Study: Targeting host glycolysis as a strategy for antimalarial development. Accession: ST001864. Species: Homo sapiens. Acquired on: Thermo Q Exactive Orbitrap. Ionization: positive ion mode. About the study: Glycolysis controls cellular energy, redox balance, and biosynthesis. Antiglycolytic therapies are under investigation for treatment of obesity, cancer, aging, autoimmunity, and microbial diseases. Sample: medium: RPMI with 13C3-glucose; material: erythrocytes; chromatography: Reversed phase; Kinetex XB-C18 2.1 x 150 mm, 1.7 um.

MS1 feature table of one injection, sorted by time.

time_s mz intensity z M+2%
65 350.887 1.2e5 - -
65 213.110 1.2e5 - -
66 188.052 2.4e5 - -
66 712.817 2.4e5 - -
66 185.042 2.3e5 - -
66 628.856 2.3e5 - -
66 374.877 2.2e5 - -
66 238.903 2.2e5 - -
66 796.779 2.1e5 - -
66 358.903 1.9e5 - -
66 780.804 1.8e5 - -
66 476.907 1.8e5 - -
66 220.935 1.8e5 - -
66 594.814 1.5e5 - -
66 152.947 1.5e5 - -
66 540.803 2.8e5 - -
66 744.766 2.7e5 - -
66 169.095 2.4e5 - -
66 812.753 2.2e5 - -
66 692.752 2.1e5 - -
66 390.851 1.9e5 - -
66 336.844 1.9e5 - -
66 106.027 1.8e5 - -
66 329.010 1.7e5 - -
66 201.089 1.7e5 - -
66 760.739 1.7e5 - -
66 510.853 1.4e5 - -
66 610.788 1.3e5 - -
68 430.914 2.8e5 - -
68 344.984 2.1e5 - -
68 886.760 2.0e5 - -
68 650.850 1.8e5 - -
68 187.073 1.4e5 - -
68 448.885 9.7e4 - -
68 249.052 2.3e5 - -
68 802.799 1.9e5 - -
68 752.784 1.8e5 - -
68 294.939 1.8e5 - -
68 171.053 1.6e5 - -
68 600.835 1.6e5 - -
68 429.240 1.4e5 - -
68 135.003 1.4e5 - -
68 167.079 1.3e5 - -
68 820.773 1.2e5 - -
68 360.957 1.2e5 - -
68 199.048 1.1e5 - -
68 483.076 1.1e5 - -
68 225.064 9.6e4 - -
69 325.177 2.7e5 - -
69 284.137 2.7e5 - -
69 231.989 2.5e5 - -
69 176.936 2.4e5 - -
69 178.059 2.2e5 - -
69 514.780 1.6e5 - -
70 228.044 2.5e5 - -
70 137.070 2.0e5 - -
73 437.253 2.2e5 - -
74 454.273 2.2e5 - -
74 372.596 2.0e5 - -
76 246.614 2.5e5 - -
76 431.073 2.4e5 - -
77 268.069 2.4e5 - -
77 293.025 2.1e5 - -
77 273.167 1.6e5 - -
78 297.963 2.5e5 - -
78 193.983 2.2e5 - -
78 130.011 2.1e5 - -
78 226.030 1.4e5 - -
79 258.955 1.8e5 - -
80 176.975 2.2e5 - -
80 264.022 1.7e5 - -
81 342.984 1.9e5 - -
81 134.979 1.9e5 - -
81 421.317 1.7e5 - -
82 230.966 1.5e5 - -
82 263.954 1.4e5 - -
83 153.010 1.9e5 - -
83 238.969 1.3e5 - -
84 313.026 1.7e5 - -
84 236.973 1.6e5 - -
85 176.970 2.2e5 - -
85 218.957 1.4e5 - -
86 391.040 2.8e5 - -
86 65.002 1.8e5 - -
86 70.066 1.4e5 - -
87 158.513 1.8e5 - -
87 230.960 1.7e5 - -
88 271.967 1.2e5 - -
90 134.979 1.5e5 - -
90 173.078 1.4e5 - -
91 292.959 1.6e5 - -
93 156.042 1.3e5 - -
93 339.105 2.6e5 - -
93 418.059 1.6e5 - -
93 134.956 1.2e5 - -
94 175.119 1.4e5 - -
94 261.088 1.0e5 - -
96 278.080 2.6e5 - -
96 317.115 2.5e5 - -
96 117.103 1.1e5 - -
